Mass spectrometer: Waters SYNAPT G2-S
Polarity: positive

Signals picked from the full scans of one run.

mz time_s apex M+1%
327.361 197 4.9e2 -
115.951 197 9.4e2 -
429.062 197 7.4e2 -
542.528 198 5.3e2 -
231.053 198 4.9e2 -
1058.230 199 6.5e2 26
356.048 200 4.5e2 -
253.103 201 8.7e2 -
1129.255 201 8.2e2 -
332.282 201 7.7e2 -
307.110 201 7.1e2 -
335.319 201 5.3e2 -
687.167 206 7.5e2 -
688.156 207 7.9e2 -
710.160 208 5.5e2 -
752.193 209 8.6e2 -
327.362 210 4.9e2 -
194.106 211 9.1e2 -
226.094 211 7.4e2 -
117.948 211 5.0e2 -
215.243 214 5.1e2 -
752.187 214 9.1e2 -
139.994 214 6.8e2 -
335.319 215 9.3e2 -
836.185 215 8.3e2 -
302.086 215 4.9e2 -
286.293 215 4.7e2 -
515.203 215 4.6e2 -
324.133 218 6.1e2 -
1131.255 219 5.3e2 -
688.149 219 4.9e2 -
835.174 219 4.7e2 -
538.137 220 7.8e2 -
614.140 220 5.1e2 -
542.533 221 4.6e2 -
429.062 224 6.2e2 -
280.101 224 5.2e2 -
1132.235 224 4.6e2 -
281.032 225 7.5e2 -
346.110 225 7.1e2 -
551.600 226 7.5e2 -
1130.256 226 7.0e2 -
208.084 226 5.0e2 -
182.070 227 9.4e2 -
688.158 227 7.9e2 39
488.480 227 6.0e2 -
332.938 227 4.7e2 -
352.195 227 4.9e2 -
1057.237 227 8.2e2 -
981.203 228 7.9e2 -
324.715 228 5.5e2 -
124.080 231 4.9e2 -
194.107 233 5.4e2 -
1133.238 235 4.5e2 -
202.168 236 5.0e2 -
1058.225 236 6.5e2 48
280.081 238 8.1e2 -
346.324 239 4.7e2 -
1058.217 240 5.9e2 -
147.002 240 5.6e2 -
763.168 240 5.2e2 -
1058.232 240 6.7e2 -
688.159 241 7.7e2 -
376.333 241 4.9e2 -
836.193 241 4.7e2 -
1057.217 241 4.6e2 -
983.231 248 5.6e2 -
503.076 248 5.1e2 -
688.150 248 4.8e2 -
422.445 248 4.5e2 -
306.290 248 9.3e2 -
170.119 248 5.7e2 -
947.228 248 4.6e2 -
356.049 250 4.9e2 -
984.215 251 8.4e2 -
402.384 251 7.2e2 -
1057.219 251 6.0e2 -
911.200 255 4.7e2 -
111.085 259 7.2e2 -
281.034 260 7.4e2 -
332.285 260 5.4e2 -
763.169 260 4.7e2 -
327.363 260 5.3e2 -
710.159 260 4.9e2 -
1132.241 260 4.8e2 46
688.153 261 5.5e2 -
836.185 262 8.0e2 -
1128.260 263 6.0e2 -
1057.237 265 7.7e2 -
346.111 265 5.2e2 -
327.363 265 4.5e2 -
910.197 266 6.6e2 -
516.210 268 6.7e2 -
324.129 269 4.9e2 -
281.036 269 5.3e2 -
327.180 269 4.6e2 -
332.960 273 5.3e2 -
516.510 273 8.2e2 -
488.479 273 5.2e2 -
836.195 274 6.6e2 -
460.450 275 7.5e2 -
332.923 275 5.3e2 -
1132.244 275 4.5e2 -
376.335 275 5.8e2 -
1130.257 278 7.9e2 -
1058.233 278 5.8e2 -
1131.246 279 9.5e2 -
280.080 279 7.7e2 -
551.596 280 6.0e2 -
837.184 280 5.3e2 -
402.385 280 6.8e2 -
240.218 280 6.6e2 -
516.208 281 5.4e2 -
112.889 281 5.7e2 -
1056.242 282 7.9e2 -
1131.237 282 5.2e2 94
460.452 282 6.3e2 -
948.225 284 5.2e2 82
836.195 284 5.1e2 55
873.219 284 5.0e2 -
612.155 285 6.3e2 -
516.510 288 8.3e2 -
488.479 288 5.6e2 -
230.235 289 8.6e2 -
1128.235 289 6.5e2 -
762.175 289 5.7e2 -
761.162 290 6.2e2 -
128.111 290 5.4e2 -
1131.244 290 7.5e2 -
910.199 290 5.2e2 -
346.112 291 4.5e2 -
687.169 291 5.1e2 -
332.283 292 5.6e2 -
460.447 293 5.5e2 -
332.994 293 5.0e2 -
1058.238 293 4.6e2 -
1130.255 293 7.5e2 -
710.161 293 5.9e2 -
327.362 293 5.6e2 -
570.561 294 7.0e2 -
528.480 294 5.2e2 -
550.603 295 6.4e2 -
1057.242 295 5.7e2 -
183.185 298 6.4e2 -
1058.232 301 4.7e2 -
488.480 301 5.3e2 -
762.171 301 5.7e2 -
388.370 302 7.5e2 28
542.533 302 4.9e2 -
1057.239 303 5.2e2 -
761.164 303 7.8e2 -
349.309 303 5.0e2 -
947.224 303 4.5e2 69
752.202 304 4.9e2 -
1130.229 306 6.9e2 -
374.320 306 4.7e2 -
1130.243 307 7.4e2 -
984.217 307 5.0e2 -
352.194 307 4.9e2 -
154.076 307 4.8e2 -
338.142 307 5.6e2 -
1131.243 307 5.1e2 -
111.085 311 6.0e2 -
335.321 314 7.7e2 -
571.563 314 5.1e2 -
761.164 315 8.1e2 -
1055.221 315 6.7e2 -
537.130 315 4.9e2 -
226.095 315 4.6e2 -
332.972 316 4.5e2 -
536.134 316 8.0e2 -
982.227 316 8.4e2 -
910.201 317 5.2e2 49
231.051 317 4.5e2 -
347.293 317 4.7e2 -
349.309 318 5.6e2 -
984.206 318 5.5e2 65
570.561 319 5.8e2 -
612.146 319 7.2e2 38
1128.252 319 5.2e2 -
402.385 320 5.7e2 -
332.285 321 6.6e2 -
352.192 321 5.2e2 -
980.229 322 8.9e2 -
516.508 322 6.6e2 -
355.048 322 4.6e2 -
910.193 324 5.1e2 -
1128.253 327 5.0e2 -
1055.239 327 8.5e2 -
332.280 328 4.6e2 -
762.176 330 5.5e2 -
984.221 331 6.6e2 -
983.201 332 4.9e2 -
460.451 332 5.5e2 -
1058.240 332 4.5e2 -
687.158 333 7.0e2 -
762.166 333 5.3e2 -
761.184 334 5.8e2 -
395.167 336 4.6e2 -
984.209 337 7.5e2 -
112.080 337 6.4e2 -
180.091 340 5.1e2 -
275.086 340 8.0e2 -
1129.245 341 9.5e2 -
710.161 341 6.9e2 44
422.172 341 5.0e2 -
139.115 341 5.4e2 -
516.210 342 7.5e2 -
762.172 343 8.8e2 -
570.561 343 6.7e2 -
275.079 343 6.2e2 -
153.105 343 4.5e2 -
836.186 344 9.4e2 -
268.248 344 5.7e2 -
281.034 344 7.1e2 -
375.076 345 5.3e2 -
269.083 346 6.4e2 -
312.137 346 4.8e2 -
422.167 347 6.1e2 -
198.148 347 4.5e2 -
152.062 347 8.6e2 -
429.063 347 5.6e2 -
328.100 347 4.9e2 -
230.234 347 8.4e2 -
612.140 347 6.1e2 39
374.319 347 4.7e2 -
414.143 347 4.6e2 -
272.079 347 7.0e2 -
395.169 347 6.0e2 -
224.115 347 4.6e2 -
275.088 348 8.2e2 -
280.081 348 6.3e2 -
762.181 352 4.7e2 -
836.186 353 8.5e2 -
368.158 353 5.1e2 -
710.168 354 5.8e2 -
417.139 355 6.9e2 37
612.147 355 5.3e2 -
536.133 355 5.2e2 -
985.212 355 4.7e2 -
153.104 356 9.0e2 -
112.080 356 8.8e2 -
138.095 356 7.1e2 -
152.109 356 6.8e2 -
129.094 356 5.4e2 -
178.123 356 5.4e2 -
114.096 356 5.3e2 -
136.079 356 4.9e2 -
150.094 358 6.1e2 -
837.181 358 4.9e2 -
984.227 358 4.6e2 -
241.257 360 8.1e2 -
351.130 360 5.6e2 -
818.307 360 5.3e2 -
166.076 361 4.8e2 -
355.048 361 7.3e2 -
1058.228 361 6.5e2 -
1132.243 361 6.4e2 63
510.223 361 4.9e2 -
390.143 361 4.7e2 -
365.121 364 5.1e2 -
111.085 365 7.2e2 -
191.060 365 4.6e2 -
1130.230 365 6.7e2 -
439.187 366 5.6e2 -
536.132 366 4.7e2 -
118.080 367 4.9e2 -
279.118 367 4.5e2 -
248.080 367 4.5e2 -
297.127 367 5.3e2 -
307.110 368 8.3e2 -
275.078 368 7.6e2 -
74.092 368 6.5e2 -
328.100 368 4.7e2 -
836.187 368 9.2e2 -
1131.243 368 8.5e2 -
225.110 368 5.1e2 -
1129.232 370 4.5e2 -
368.158 371 5.0e2 -
570.565 371 4.8e2 -
390.147 371 4.6e2 -
451.183 373 4.5e2 -
338.124 373 7.6e2 -
400.118 373 5.8e2 -
211.131 373 5.3e2 -
312.137 373 5.2e2 -
191.060 373 4.5e2 -
286.292 374 4.8e2 -
570.561 374 7.4e2 -
137.099 374 6.1e2 -
429.063 374 5.8e2 -
214.240 375 7.1e2 -
233.034 375 5.2e2 -
766.223 375 4.7e2 41
349.307 375 7.4e2 -
390.143 376 4.9e2 -
128.063 378 9.2e2 -
325.129 378 4.8e2 -
225.147 378 4.6e2 -
115.950 378 4.5e2 -
510.223 379 4.8e2 -
276.076 379 4.7e2 -
1058.213 380 5.0e2 -
836.176 382 4.6e2 -
195.111 383 6.5e2 -
168.092 383 4.6e2 -
355.048 384 6.2e2 -
360.125 384 5.3e2 -
124.017 384 4.8e2 -
88.071 384 4.7e2 -
1131.248 384 7.4e2 -
610.152 384 6.1e2 -
276.073 384 6.1e2 -
343.274 384 4.8e2 -
127.068 385 7.2e2 -
225.144 385 5.3e2 -
230.232 386 4.6e2 -
378.137 386 4.5e2 -
320.093 387 5.2e2 -
139.994 387 8.1e2 -
400.116 387 6.1e2 -
256.949 387 5.2e2 -
233.034 387 5.2e2 -
395.171 387 5.1e2 -
215.163 387 5.1e2 -
328.101 387 7.9e2 -
390.145 387 7.9e2 -
163.066 387 7.4e2 -
768.199 387 6.6e2 -
432.155 387 5.4e2 -
391.127 387 5.0e2 -
429.062 387 4.9e2 -
1059.231 387 4.6e2 -
465.198 387 6.1e2 -
430.128 387 4.7e2 -
244.104 387 4.7e2 -
125.100 388 5.9e2 -
124.080 388 5.4e2 -
395.167 389 8.3e2 -
166.076 391 5.8e2 -
155.062 391 5.1e2 -
911.199 393 4.5e2 -
761.163 393 6.5e2 -
102.085 394 7.1e2 -
361.121 394 5.8e2 -
231.053 394 5.5e2 -
183.102 394 7.3e2 -
303.070 394 6.6e2 -
202.168 394 6.4e2 -
227.077 394 5.4e2 -
288.070 394 4.6e2 -
510.225 394 4.5e2 -
414.145 396 8.2e2 30
276.076 396 6.8e2 -
292.106 396 4.6e2 -
143.109 397 5.2e2 -
430.134 397 5.1e2 -
347.112 397 8.0e2 -
412.194 397 4.9e2 -
312.208 397 6.4e2 -
164.119 397 5.8e2 -
236.075 397 5.7e2 -
409.156 397 5.1e2 -
260.079 397 4.9e2 -
200.080 398 6.5e2 -
181.075 398 6.3e2 -
506.184 398 6.3e2 -
422.166 398 5.5e2 -
252.108 398 5.4e2 -
316.102 398 5.0e2 -
147.002 398 4.5e2 -
272.078 398 7.7e2 -
687.155 398 5.2e2 -
415.128 398 4.9e2 -
262.094 398 4.8e2 -
169.087 398 4.5e2 -
351.135 398 9.4e2 37
307.111 398 8.2e2 31
391.131 398 7.6e2 -
352.193 398 7.1e2 -
347.293 398 7.0e2 -
1058.229 398 6.6e2 -
290.088 398 6.2e2 -
261.062 398 4.8e2 -
256.947 398 4.8e2 -
836.185 399 8.5e2 44
368.160 399 8.5e2 -
124.069 399 6.9e2 -
710.167 399 6.5e2 -
1057.215 399 5.7e2 -
225.147 399 5.6e2 -
768.205 399 5.3e2 -
135.073 399 5.3e2 -
332.285 399 4.7e2 -
439.191 399 4.5e2 -
211.131 401 6.5e2 -
432.153 401 6.4e2 -
479.186 401 4.5e2 -
414.142 401 6.9e2 -
386.099 401 5.9e2 -
